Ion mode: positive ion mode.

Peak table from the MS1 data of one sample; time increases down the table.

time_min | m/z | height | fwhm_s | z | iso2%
17.29 | 399.309 | 4.4e1 | 12 | - | -
17.29 | 649.645 | 3.3e1 | 4 | - | -
17.29 | 313.234 | 3.1e1 | 5 | - | -
17.29 | 506.467 | 2.6e1 | 10 | - | -
17.29 | 421.328 | 2.5e1 | 5 | - | -
17.29 | 702.688 | 2.4e1 | 11 | - | -
17.30 | 538.526 | 4.9e1 | 23 | - | -
17.30 | 357.256 | 4.6e1 | 7 | - | -
17.30 | 533.359 | 1.9e1 | 5 | - | -
17.31 | 722.497 | 4.1e1 | 6 | - | -
17.31 | 588.545 | 3.9e1 | 7 | - | -
17.31 | 549.511 | 2.5e1 | 6 | - | -
17.31 | 845.647 | 2.2e1 | 7 | - | -
17.31 | 111.019 | 1.3e1 | 14 | - | -
17.32 | 636.638 | 4.8e1 | 4 | 1 | -
17.32 | 646.633 | 4.2e1 | 3 | - | -
17.32 | 443.323 | 4.2e1 | 5 | - | -
17.32 | 844.631 | 3.8e1 | 5 | - | -
17.32 | 845.632 | 3.7e1 | 4 | - | -
17.32 | 112.085 | 1.9e1 | 8 | - | -
17.32 | 226.952 | 1.9e1 | 6 | - | -
17.32 | 699.624 | 1.8e1 | 5 | - | -
17.32 | 680.712 | 1.5e1 | 4 | - | -
17.33 | 736.534 | 5.4e1 | 4 | - | -
17.33 | 742.495 | 5.4e1 | 6 | 1 | -
17.33 | 721.503 | 3.7e1 | 7 | - | -
17.33 | 663.651 | 2.6e1 | 4 | - | -
17.33 | 706.699 | 2.1e1 | 4 | - | -
17.33 | 261.133 | 1.9e1 | 9 | - | -
17.33 | 570.585 | 1.9e1 | 4 | - | -
17.33 | 519.420 | 1.6e1 | 5 | - | -
17.33 | 693.477 | 1.5e1 | 5 | - | -
17.34 | 1347.874 | 5.0e1 | 4 | 1 | -
17.34 | 528.527 | 1.7e1 | 7 | - | -
17.34 | 653.674 | 1.6e1 | 4 | - | -
17.34 | 748.526 | 5.9e1 | 7 | - | -
17.34 | 563.529 | 3.1e1 | 5 | - | -
17.34 | 749.508 | 3.0e1 | 5 | - | -
17.34 | 273.161 | 2.8e1 | 5 | - | -
17.34 | 473.344 | 2.6e1 | 5 | - | -
17.34 | 719.549 | 2.4e1 | 5 | - | -
17.34 | 666.485 | 2.3e1 | 6 | - | -
17.34 | 679.695 | 1.9e1 | 5 | - | -
17.34 | 613.510 | 1.5e1 | 6 | - | -
17.35 | 578.558 | 6.1e1 | 12 | - | -
17.35 | 650.640 | 4.3e1 | 5 | - | -
17.35 | 313.240 | 3.8e1 | 4 | - | -
17.35 | 492.447 | 2.1e1 | 4 | - | -
17.35 | 489.330 | 1.9e1 | 7 | - | -
17.35 | 744.713 | 1.6e1 | 5 | - | -
17.35 | 327.237 | 1.6e1 | 4 | - | -
17.36 | 594.596 | 7.1e1 | 10 | - | -
17.36 | 606.589 | 6.0e1 | 4 | - | -
17.36 | 562.517 | 4.6e1 | 7 | - | -
17.37 | 536.515 | 4.7e1 | 11 | - | -
17.37 | 690.674 | 2.8e1 | 9 | - | -
17.37 | 629.545 | 2.0e1 | 4 | - | -
17.37 | 494.461 | 1.9e1 | 6 | - | -
17.38 | 648.635 | 5.8e1 | 9 | - | -
17.38 | 550.535 | 5.4e1 | 7 | - | -
17.38 | 602.550 | 3.9e1 | 11 | - | -
17.38 | 718.701 | 2.9e1 | 6 | - | -
17.38 | 406.330 | 2.7e1 | 4 | - | -
17.38 | 556.571 | 2.7e1 | 7 | - | -
17.38 | 661.635 | 2.4e1 | 4 | - | -
17.38 | 408.367 | 2.3e1 | 7 | - | -
17.38 | 341.263 | 2.1e1 | 4 | - | -
17.38 | 558.493 | 2.0e1 | 7 | - | -
17.38 | 712.646 | 2.0e1 | 3 | - | -
17.38 | 505.449 | 1.3e1 | 4 | - | -
17.39 | 538.529 | 5.7e1 | 4 | - | -
17.39 | 609.608 | 4.4e1 | 15 | - | -
17.39 | 630.592 | 3.8e1 | 2 | - | -
17.39 | 553.538 | 2.9e1 | 6 | - | -
17.39 | 577.539 | 2.7e1 | 3 | - | -
17.39 | 582.584 | 5.1e1 | 15 | - | -
17.39 | 589.526 | 3.1e1 | 10 | - | -
17.39 | 445.312 | 3.1e1 | 4 | - | -
17.39 | 327.244 | 2.1e1 | 5 | - | -
17.39 | 530.451 | 1.8e1 | 6 | - | -
17.39 | 544.503 | 1.4e1 | 4 | - | -
17.40 | 672.627 | 3.9e1 | 7 | - | -
17.40 | 595.581 | 3.3e1 | 7 | - | -
17.40 | 539.515 | 2.7e1 | 14 | - | -
17.40 | 438.384 | 1.9e1 | 4 | - | -
17.41 | 636.629 | 6.1e1 | 6 | 1 | -
17.41 | 606.578 | 4.9e1 | 3 | - | -
17.41 | 550.524 | 4.7e1 | 4 | - | -
17.41 | 621.611 | 3.5e1 | 9 | - | -
17.41 | 607.587 | 3.5e1 | 5 | - | -
17.41 | 579.553 | 3.4e1 | 4 | - | -
17.41 | 666.682 | 3.2e1 | 11 | - | -
17.41 | 635.626 | 3.0e1 | 7 | - | -
17.41 | 631.599 | 2.1e1 | 5 | - | -
17.42 | 357.259 | 5.1e1 | 16 | - | -
17.42 | 660.627 | 4.3e1 | 6 | - | -
17.42 | 401.289 | 4.1e1 | 6 | - | -
17.42 | 525.509 | 3.3e1 | 5 | - | -
17.42 | 399.305 | 3.0e1 | 7 | - | -
17.42 | 696.479 | 2.5e1 | 5 | - | -
17.42 | 273.157 | 2.4e1 | 5 | - | -
17.43 | 610.620 | 5.4e1 | 13 | - | -
17.43 | 630.580 | 4.7e1 | 6 | - | -
17.43 | 548.508 | 4.2e1 | 16 | - | -
17.43 | 647.619 | 2.9e1 | 7 | - | -
17.43 | 532.474 | 2.8e1 | 13 | - | -
17.43 | 689.677 | 2.1e1 | 2 | - | -
17.44 | 636.636 | 6.3e1 | 10 | 1 | -
17.44 | 596.601 | 5.4e1 | 15 | - | -
17.44 | 413.262 | 4.0e1 | 5 | - | -
17.44 | 587.514 | 3.6e1 | 9 | - | -
17.44 | 706.714 | 2.4e1 | 4 | - | -
17.44 | 441.298 | 2.3e1 | 3 | - | -
17.44 | 523.497 | 2.1e1 | 4 | - | -
17.44 | 712.663 | 1.8e1 | 5 | - | -
17.44 | 419.316 | 1.8e1 | 6 | - | -
17.44 | 692.521 | 1.5e1 | 6 | - | -
17.45 | 580.576 | 6.6e1 | 4 | - | -
17.45 | 644.596 | 5.3e1 | 16 | - | -
17.45 | 658.611 | 4.0e1 | 7 | - | -
17.45 | 563.516 | 3.4e1 | 6 | - | -
17.45 | 265.962 | 3.2e1 | 6 | - | -
17.45 | 549.505 | 2.9e1 | 5 | - | -
17.45 | 583.576 | 2.8e1 | 3 | - | -
17.45 | 675.482 | 1.9e1 | 5 | - | -
17.45 | 510.493 | 3.5e1 | 10 | - | -
17.45 | 537.514 | 2.9e1 | 5 | - | -
17.45 | 716.702 | 2.5e1 | 11 | - | -
17.46 | 614.553 | 3.3e1 | 5 | - | -
17.46 | 686.654 | 3.2e1 | 8 | - | -
17.46 | 570.576 | 2.2e1 | 4 | - | -
17.46 | 699.650 | 1.5e1 | 10 | - | -
17.47 | 606.590 | 6.9e1 | 5 | - | -
17.47 | 588.536 | 4.5e1 | 16 | - | -
17.47 | 567.564 | 3.5e1 | 3 | - | -
17.47 | 391.279 | 2.0e1 | 4 | - | -
17.48 | 650.649 | 5.5e1 | 14 | - | -
17.48 | 733.560 | 2.7e1 | 5 | - | -
17.48 | 523.483 | 2.3e1 | 2 | - | -
17.48 | 514.526 | 1.7e1 | 5 | - | -
17.49 | 646.628 | 5.1e1 | 3 | - | -
17.49 | 602.558 | 4.4e1 | 5 | - | -
17.49 | 652.665 | 3.5e1 | 7 | - | -
17.49 | 684.611 | 3.4e1 | 5 | - | -
17.49 | 639.660 | 2.7e1 | 6 | - | -
17.49 | 546.480 | 2.7e1 | 5 | - | -
17.49 | 685.193 | 2.4e1 | 5 | - | -
17.49 | 555.574 | 2.4e1 | 3 | - | -
17.49 | 653.677 | 1.9e1 | 4 | - | -
17.49 | 102.090 | 1.9e1 | 15 | - | -
17.49 | 528.421 | 1.6e1 | 7 | - | -
17.49 | 686.170 | 1.6e1 | 4 | - | -
17.49 | 700.215 | 1.6e1 | 5 | - | -
17.50 | 618.594 | 5.7e1 | 9 | - | -
17.50 | 103.956 | 2.7e1 | 8 | - | -
17.50 | 597.597 | 2.7e1 | 5 | - | -
17.50 | 535.491 | 2.5e1 | 3 | - | -
17.50 | 371.277 | 2.4e1 | 4 | - | -
17.50 | 631.592 | 2.4e1 | 5 | - | -
17.50 | 438.389 | 1.5e1 | 6 | - | -
17.50 | 708.497 | 5.6e1 | 7 | - | -
17.50 | 182.189 | 5.2e1 | 7 | - | -
17.50 | 662.639 | 4.2e1 | 4 | - | -
17.50 | 489.323 | 2.0e1 | 5 | - | -
17.50 | 526.422 | 1.7e1 | 8 | - | -
17.51 | 554.555 | 5.0e1 | 16 | - | -
17.51 | 705.530 | 3.6e1 | 12 | - | -
17.51 | 595.588 | 3.3e1 | 6 | - | -
17.51 | 547.483 | 3.1e1 | 8 | - | -
17.51 | 551.535 | 3.1e1 | 8 | - | -
17.51 | 765.523 | 2.7e1 | 7 | - | -
17.51 | 691.485 | 2.6e1 | 5 | - | -
17.51 | 724.674 | 1.7e1 | 8 | - | -
17.51 | 710.505 | 1.5e1 | 5 | - | -
17.52 | 600.536 | 3.0e1 | 12 | - | -
17.52 | 661.639 | 2.3e1 | 5 | - | -
17.52 | 158.965 | 1.9e1 | 12 | - | -
17.52 | 408.355 | 1.8e1 | 8 | - | -
17.52 | 542.428 | 1.8e1 | 5 | - | -
17.52 | 710.661 | 1.7e1 | 4 | - | -
17.52 | 331.206 | 1.6e1 | 5 | - | -
17.53 | 590.563 | 5.4e1 | 11 | - | -
17.53 | 582.578 | 5.2e1 | 6 | - | -
17.53 | 540.543 | 4.2e1 | 8 | - | -
17.53 | 699.217 | 2.3e1 | 6 | - | -
17.53 | 626.650 | 2.0e1 | 3 | - | -
17.53 | 647.499 | 1.3e1 | 4 | - | -
17.54 | 562.529 | 4.9e1 | 20 | - | -
17.54 | 574.519 | 3.6e1 | 11 | - | -
17.54 | 609.616 | 3.6e1 | 3 | - | -
17.54 | 539.528 | 3.5e1 | 7 | - | -
17.54 | 563.523 | 2.8e1 | 4 | - | -
17.54 | 637.648 | 2.8e1 | 6 | - | -
17.54 | 520.479 | 2.8e1 | 3 | - | -
17.54 | 611.612 | 2.7e1 | 4 | - | -
17.54 | 265.966 | 2.3e1 | 5 | - | -
17.54 | 665.450 | 2.2e1 | 6 | - | -
17.54 | 555.563 | 2.1e1 | 9 | - | -
17.55 | 552.539 | 5.7e1 | 6 | 1 | -
17.55 | 550.523 | 5.4e1 | 5 | - | -
17.55 | 661.467 | 5.2e1 | 3 | - | -
17.55 | 589.535 | 3.3e1 | 7 | - | -
17.55 | 638.648 | 3.3e1 | 4 | - | -
17.55 | 649.629 | 3.1e1 | 4 | - | -
17.55 | 696.639 | 2.5e1 | 4 | - | -
17.55 | 261.131 | 2.0e1 | 7 | - | -
17.55 | 596.594 | 5.5e1 | 8 | - | -
17.55 | 618.577 | 4.6e1 | 5 | - | -
17.55 | 660.627 | 4.5e1 | 16 | - | -
17.55 | 579.559 | 4.4e1 | 4 | - | -
17.55 | 623.623 | 3.7e1 | 4 | - | -
17.55 | 690.674 | 3.5e1 | 4 | - | -
17.55 | 560.502 | 3.4e1 | 8 | - | -
17.55 | 385.284 | 3.2e1 | 7 | - | -
17.55 | 558.484 | 2.3e1 | 4 | - | -
17.56 | 580.564 | 6.1e1 | 7 | - | -
17.56 | 694.475 | 3.7e1 | 3 | - | -
17.56 | 557.454 | 3.6e1 | 6 | - | -
17.56 | 508.472 | 3.2e1 | 6 | - | -
17.56 | 721.516 | 1.6e1 | 3 | - | -
17.57 | 576.550 | 5.0e1 | 4 | - | -
17.57 | 663.449 | 4.1e1 | 14 | - | -
17.57 | 561.502 | 3.8e1 | 3 | - | -
17.57 | 102.128 | 3.4e1 | 22 | - | -
17.57 | 413.273 | 3.3e1 | 6 | - | -
17.57 | 603.546 | 2.9e1 | 5 | - | -
17.57 | 112.089 | 2.5e1 | 8 | - | -
17.57 | 415.304 | 2.2e1 | 4 | - | -
17.58 | 635.607 | 2.8e1 | 4 | - | -
17.58 | 692.693 | 2.5e1 | 4 | - | -
17.58 | 513.411 | 2.1e1 | 8 | - | -
17.58 | 544.470 | 2.0e1 | 5 | - | -
17.58 | 660.482 | 1.3e1 | 4 | - | -
17.59 | 217.105 | 3.3e1 | 7 | - | -
17.59 | 521.480 | 2.4e1 | 3 | - | -
17.59 | 341.270 | 2.1e1 | 6 | - | -
17.60 | 536.508 | 4.5e1 | 9 | - | -
17.60 | 145.982 | 3.8e1 | 5 | - | -
17.60 | 652.658 | 3.3e1 | 5 | - | -
17.60 | 445.305 | 3.2e1 | 7 | - | -
17.60 | 399.310 | 2.9e1 | 5 | - | -
17.60 | 663.646 | 2.7e1 | 5 | - | -
17.60 | 734.765 | 2.3e1 | 6 | - | -
17.61 | 158.967 | 4.2e1 | 9 | - | -
17.61 | 313.234 | 3.6e1 | 7 | - | -
17.61 | 638.635 | 3.5e1 | 4 | - | -
17.61 | 661.641 | 2.6e1 | 5 | - | -
17.61 | 232.018 | 1.6e1 | 5 | - | -
17.61 | 691.492 | 3.7e1 | 3 | - | -
17.61 | 707.488 | 2.5e1 | 6 | - | -
17.61 | 689.676 | 1.7e1 | 5 | - | -
17.62 | 129.989 | 4.3e1 | 15 | - | -
17.62 | 761.577 | 2.2e1 | 3 | - | -
17.62 | 764.514 | 2.2e1 | 4 | - | -
17.62 | 732.720 | 1.7e1 | 4 | - | -
17.62 | 728.701 | 1.7e1 | 6 | - | -
17.63 | 709.501 | 2.7e1 | 7 | - | -
17.63 | 682.631 | 1.6e1 | 4 | - | -
17.64 | 625.605 | 3.0e1 | 3 | - | -
17.64 | 413.262 | 2.7e1 | 3 | - | -
17.64 | 694.483 | 2.7e1 | 5 | - | -
17.64 | 556.571 | 2.0e1 | 5 | - | -
17.64 | 569.566 | 1.8e1 | 4 | - | -
17.64 | 242.928 | 1.6e1 | 4 | - | -
17.64 | 491.430 | 1.4e1 | 8 | - | -
17.65 | 781.174 | 2.4e1 | 3 | - | -
17.65 | 469.919 | 2.3e1 | 6 | - | -
17.66 | 469.101 | 5.5e1 | 3 | - | -
17.66 | 568.577 | 4.9e1 | 6 | - | -
17.66 | 540.538 | 4.4e1 | 3 | - | -
17.66 | 676.659 | 3.7e1 | 4 | - | -
17.66 | 574.511 | 3.1e1 | 6 | - | -
17.66 | 686.435 | 3.1e1 | 4 | - | -
17.66 | 429.302 | 2.8e1 | 4 | - | -
17.66 | 512.519 | 2.8e1 | 7 | - | -
17.66 | 535.494 | 2.6e1 | 7 | - | -
17.66 | 533.361 | 2.2e1 | 7 | - | -
17.66 | 760.770 | 1.2e1 | 4 | - | -
17.66 | 622.611 | 7.3e1 | 6 | - | -
17.66 | 624.626 | 5.3e1 | 4 | - | -
17.66 | 539.510 | 3.6e1 | 3 | - | -
17.66 | 537.507 | 3.3e1 | 10 | - | -
17.66 | 635.627 | 3.1e1 | 4 | - | -
17.66 | 750.523 | 2.4e1 | 6 | - | -
17.66 | 362.924 | 2.0e1 | 5 | - | -
17.67 | 513.512 | 1.5e1 | 6 | - | -
17.68 | 406.329 | 3.2e1 | 11 | - | -
17.68 | 443.328 | 2.3e1 | 11 | - | -
17.68 | 629.563 | 2.0e1 | 4 | - | -
17.68 | 569.458 | 1.8e1 | 6 | - | -
17.68 | 704.552 | 1.3e1 | 4 | - | -
17.69 | 554.557 | 5.6e1 | 2 | - | -
17.69 | 610.608 | 5.4e1 | 6 | - | -
17.69 | 644.601 | 4.7e1 | 12 | - | -
17.69 | 607.596 | 3.9e1 | 7 | - | -
17.69 | 658.612 | 3.8e1 | 8 | - | -
17.69 | 534.490 | 3.7e1 | 8 | - | -
17.69 | 523.486 | 2.8e1 | 6 | - | -
17.69 | 672.629 | 2.7e1 | 4 | - | -
17.69 | 637.637 | 2.2e1 | 5 | - | -
17.69 | 366.321 | 1.9e1 | 5 | - | -
17.69 | 468.427 | 1.7e1 | 4 | - | -
17.69 | 486.255 | 1.6e1 | 5 | - | -
17.70 | 594.594 | 6.9e1 | 9 | 1 | -
17.70 | 622.621 | 6.1e1 | 5 | - | -
17.70 | 540.552 | 4.1e1 | 5 | - | -
17.70 | 678.690 | 3.4e1 | 9 | - | -
17.70 | 643.585 | 2.0e1 | 7 | - | -
17.70 | 533.468 | 1.9e1 | 4 | - | -
17.70 | 619.471 | 1.9e1 | 4 | - | -
17.70 | 530.444 | 1.5e1 | 5 | - | -
17.70 | 215.122 | 1.5e1 | 7 | - | -
17.70 | 733.548 | 1.5e1 | 3 | - | -
17.71 | 608.599 | 7.3e1 | 9 | - | -
17.71 | 576.546 | 5.2e1 | 7 | - | -
17.71 | 313.234 | 3.7e1 | 3 | - | -
17.71 | 690.689 | 3.1e1 | 10 | - | -
17.71 | 663.654 | 3.1e1 | 5 | - | -
17.71 | 573.499 | 2.9e1 | 7 | - | -
17.71 | 635.617 | 2.9e1 | 7 | - | -
17.71 | 511.495 | 2.6e1 | 6 | - | -
17.72 | 592.568 | 7.2e1 | 22 | - | -
17.72 | 646.620 | 5.2e1 | 13 | - | -
17.72 | 536.504 | 4.3e1 | 3 | - | -
17.72 | 694.483 | 3.1e1 | 6 | - | -
17.72 | 647.611 | 2.7e1 | 5 | - | -
17.72 | 158.964 | 2.4e1 | 5 | - | -
17.72 | 102.086 | 1.2e1 | 5 | - | -
17.72 | 630.583 | 5.7e1 | 3 | - | -
17.72 | 554.550 | 5.1e1 | 4 | - | -
17.72 | 550.526 | 5.0e1 | 9 | - | -
17.72 | 633.588 | 3.2e1 | 3 | - | -
17.72 | 684.628 | 2.9e1 | 7 | - | -
17.72 | 615.558 | 2.8e1 | 4 | - | -
17.73 | 582.581 | 5.3e1 | 7 | - | -
17.73 | 602.556 | 3.8e1 | 13 | - | -
17.73 | 637.625 | 3.7e1 | 3 | - | -
17.73 | 539.525 | 3.3e1 | 7 | - | -
17.73 | 547.500 | 3.3e1 | 7 | - | -
17.73 | 702.687 | 2.6e1 | 3 | - | -
17.73 | 692.700 | 2.5e1 | 4 | - | -
17.73 | 304.975 | 2.2e1 | 8 | - | -
17.74 | 636.634 | 6.8e1 | 7 | - | -
17.74 | 634.622 | 6.6e1 | 5 | - | -
17.74 | 622.629 | 6.3e1 | 5 | - | -
17.74 | 550.533 | 4.8e1 | 6 | - | -
17.74 | 510.495 | 3.5e1 | 6 | - | -
17.74 | 563.526 | 3.3e1 | 10 | - | -
17.74 | 559.491 | 3.1e1 | 7 | - | -
17.74 | 708.507 | 2.3e1 | 3 | - | -
17.74 | 517.428 | 2.0e1 | 5 | - | -
17.74 | 516.441 | 1.5e1 | 3 | - | -
17.74 | 261.130 | 1.2e1 | 3 | - | -
17.75 | 552.540 | 6.4e1 | 6 | - | -
17.75 | 618.585 | 5.6e1 | 11 | - | -
17.75 | 662.651 | 5.3e1 | 6 | - | -
17.75 | 664.664 | 4.8e1 | 17 | - | -
17.75 | 609.607 | 4.2e1 | 4 | - | -
17.75 | 565.541 | 3.7e1 | 5 | - | -
17.75 | 526.524 | 3.6e1 | 4 | - | -
17.75 | 663.466 | 3.3e1 | 5 | - | -
17.75 | 672.641 | 3.2e1 | 4 | 1 | -
17.75 | 598.612 | 2.8e1 | 7 | - | -
17.75 | 170.096 | 1.4e1 | 8 | - | -
17.75 | 483.465 | 1.3e1 | 4 | - | -
17.76 | 622.616 | 6.5e1 | 3 | - | -
17.76 | 618.596 | 5.1e1 | 7 | - | -
17.76 | 650.658 | 5.0e1 | 6 | - | -
17.76 | 652.665 | 3.7e1 | 7 | - | -
17.76 | 551.526 | 3.0e1 | 5 | - | -
17.76 | 106.089 | 2.1e1 | 2 | - | -
17.76 | 102.128 | 1.5e1 | 6 | - | -
17.77 | 576.534 | 5.5e1 | 7 | 1 | -
17.77 | 660.638 | 5.0e1 | 2 | 1 | -
17.77 | 638.653 | 4.7e1 | 5 | - | -
17.77 | 339.350 | 2.6e1 | 6 | - | -
17.77 | 273.163 | 2.0e1 | 3 | - | -
17.77 | 485.375 | 1.8e1 | 4 | - | -
17.77 | 530.455 | 1.8e1 | 6 | - | -
17.77 | 124.087 | 1.2e1 | 3 | - | -
17.77 | 578.554 | 6.7e1 | 20 | - | -
17.77 | 592.575 | 6.6e1 | 5 | - | -
17.77 | 580.570 | 6.5e1 | 3 | - | -
17.77 | 591.556 | 4.0e1 | 7 | - | -
17.77 | 522.486 | 3.2e1 | 3 | - | -
17.77 | 569.566 | 3.2e1 | 3 | - | -
17.77 | 635.632 | 3.1e1 | 5 | - | -
17.78 | 145.987 | 4.3e1 | 5 | - | -
17.79 | 649.647 | 3.1e1 | 8 | - | -
17.80 | 682.661 | 2.7e1 | 5 | - | -
17.81 | 745.578 | 2.4e1 | 4 | - | -
17.82 | 375.792 | 5.7e1 | 2 | - | -
17.82 | 183.963 | 4.7e1 | 4 | - | -
17.82 | 422.790 | 4.6e1 | 4 | - | -
17.82 | 224.992 | 4.3e1 | 2 | - | -
17.82 | 651.659 | 3.3e1 | 8 | - | -
17.82 | 377.792 | 3.1e1 | 3 | - | -
17.82 | 181.985 | 3.1e1 | 3 | - | -
17.83 | 520.713 | 4.5e1 | 3 | - | -
17.83 | 108.962 | 2.6e1 | 4 | - | -
